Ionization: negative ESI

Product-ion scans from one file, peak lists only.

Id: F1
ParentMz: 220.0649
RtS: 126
mz: [58.0299,118.0334,220.0652]
h: [40.06,90.23,100.00]

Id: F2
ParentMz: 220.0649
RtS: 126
mz: [58.0299,118.0333,202.0788,220.0650]
h: [37.74,90.38,9.63,100.00]

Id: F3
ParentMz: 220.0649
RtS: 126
mz: [58.0299,118.0333,202.0788,220.0649]
h: [43.53,96.78,12.96,100.00]

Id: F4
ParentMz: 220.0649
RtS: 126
mz: [58.0299,88.0404,118.0333,202.0788,220.0652]
h: [34.45,20.07,84.13,17.90,100.00]

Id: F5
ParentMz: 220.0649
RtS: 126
mz: [58.0298,118.0332,220.0648]
h: [40.14,90.09,100.00]

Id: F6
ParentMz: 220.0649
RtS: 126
mz: [58.0299,118.0332,202.0788,220.0648]
h: [100.00,76.56,17.09,39.50]

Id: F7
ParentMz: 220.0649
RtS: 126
mz: [58.0299,118.0333,202.0788,220.0649]
h: [100.00,68.95,13.16,31.45]

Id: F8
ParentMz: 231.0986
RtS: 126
mz: [231.0986]
h: [100.00]

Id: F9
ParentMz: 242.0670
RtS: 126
mz: [198.0411,242.0663]
h: [67.68,100.00]

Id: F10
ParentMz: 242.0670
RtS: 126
mz: [154.0877,198.0410,242.0652]
h: [38.77,63.87,100.00]

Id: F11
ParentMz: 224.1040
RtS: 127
mz: [224.1041]
h: [100.00]

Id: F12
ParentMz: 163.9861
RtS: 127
mz: [79.9573,163.9861]
h: [8.34,100.00]

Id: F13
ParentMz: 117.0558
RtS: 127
mz: [117.0558]
h: [100.00]

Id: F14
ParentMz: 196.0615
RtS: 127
mz: [152.0718,196.0615]
h: [84.77,100.00]

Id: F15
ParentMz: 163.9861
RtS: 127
mz: [79.9573,163.9860]
h: [7.67,100.00]

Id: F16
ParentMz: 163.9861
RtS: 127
mz: [79.9574,163.9861]
h: [8.35,100.00]

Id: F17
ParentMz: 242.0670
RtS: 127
mz: [61.9884,86.0248,154.0875,198.0408,242.0649]
h: [74.41,80.42,72.75,100.00,62.94]

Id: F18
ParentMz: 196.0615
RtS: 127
mz: [152.0718,196.0615]
h: [85.06,100.00]

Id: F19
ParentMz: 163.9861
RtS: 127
mz: [79.9574,163.9862]
h: [7.01,100.00]

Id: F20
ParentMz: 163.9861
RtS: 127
mz: [117.0558,118.0510,119.0544,163.9861]
h: [32.62,100.00,3.99,71.34]

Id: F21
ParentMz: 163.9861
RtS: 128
mz: [79.9574,163.9862]
h: [7.39,100.00]

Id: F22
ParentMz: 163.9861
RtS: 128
mz: [79.9573,163.9861]
h: [8.19,100.00]

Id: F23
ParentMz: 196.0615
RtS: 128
mz: [152.0718,196.0615]
h: [88.13,100.00]

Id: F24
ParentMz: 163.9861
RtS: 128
mz: [79.9574,108.0217,163.9861]
h: [47.73,20.51,100.00]

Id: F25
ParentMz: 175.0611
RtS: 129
mz: [175.0611]
h: [100.00]

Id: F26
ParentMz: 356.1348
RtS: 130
mz: [356.1348]
h: [100.00]

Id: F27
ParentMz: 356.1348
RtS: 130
mz: [202.0876,356.1360]
h: [40.60,100.00]

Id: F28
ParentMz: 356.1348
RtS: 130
mz: [202.0877,356.1362]
h: [40.48,100.00]

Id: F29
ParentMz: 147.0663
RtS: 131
mz: [147.0663]
h: [100.00]

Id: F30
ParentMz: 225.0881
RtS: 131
mz: [225.0880]
h: [100.00]

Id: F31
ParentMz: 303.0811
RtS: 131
mz: [303.0811]
h: [100.00]

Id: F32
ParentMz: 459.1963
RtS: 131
mz: [459.1963]
h: [100.00]

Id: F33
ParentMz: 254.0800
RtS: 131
mz: [254.0800]
h: [100.00]

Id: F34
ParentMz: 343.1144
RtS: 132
mz: [343.1144]
h: [100.00]

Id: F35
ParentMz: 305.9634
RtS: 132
mz: [126.9053,305.9639]
h: [100.00,80.27]

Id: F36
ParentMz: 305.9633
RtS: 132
mz: [126.9052,305.9637]
h: [100.00,77.59]

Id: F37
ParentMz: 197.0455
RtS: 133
mz: [197.0455]
h: [100.00]

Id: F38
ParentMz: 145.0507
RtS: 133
mz: [145.0507]
h: [100.00]

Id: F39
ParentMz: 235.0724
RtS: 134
mz: [235.0724]
h: [100.00]

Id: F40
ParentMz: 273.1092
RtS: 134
mz: [273.1093]
h: [100.00]

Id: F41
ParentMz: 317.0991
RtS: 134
mz: [273.1094]
h: [100.00]

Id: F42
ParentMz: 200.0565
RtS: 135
mz: [196.0615,200.0565]
h: [24.74,100.00]

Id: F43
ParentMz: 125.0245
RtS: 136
mz: [81.0346,125.0246]
h: [100.00,71.78]

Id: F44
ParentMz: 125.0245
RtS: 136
mz: [81.0346,125.0246]
h: [100.00,79.20]

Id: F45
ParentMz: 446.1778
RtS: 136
mz: [446.1779]
h: [100.00]

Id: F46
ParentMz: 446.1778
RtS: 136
mz: [314.1728,358.1989,402.1891,446.1779]
h: [20.94,13.64,49.66,100.00]

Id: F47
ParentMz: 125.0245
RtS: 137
mz: [125.0245]
h: [100.00]

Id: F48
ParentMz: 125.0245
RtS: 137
mz: [81.0347,125.0246]
h: [100.00,67.63]

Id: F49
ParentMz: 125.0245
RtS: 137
mz: [81.0346,125.0246]
h: [100.00,75.73]

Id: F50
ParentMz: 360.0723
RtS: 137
mz: [360.0723]
h: [100.00]

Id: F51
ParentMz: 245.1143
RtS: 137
mz: [245.1143]
h: [100.00]
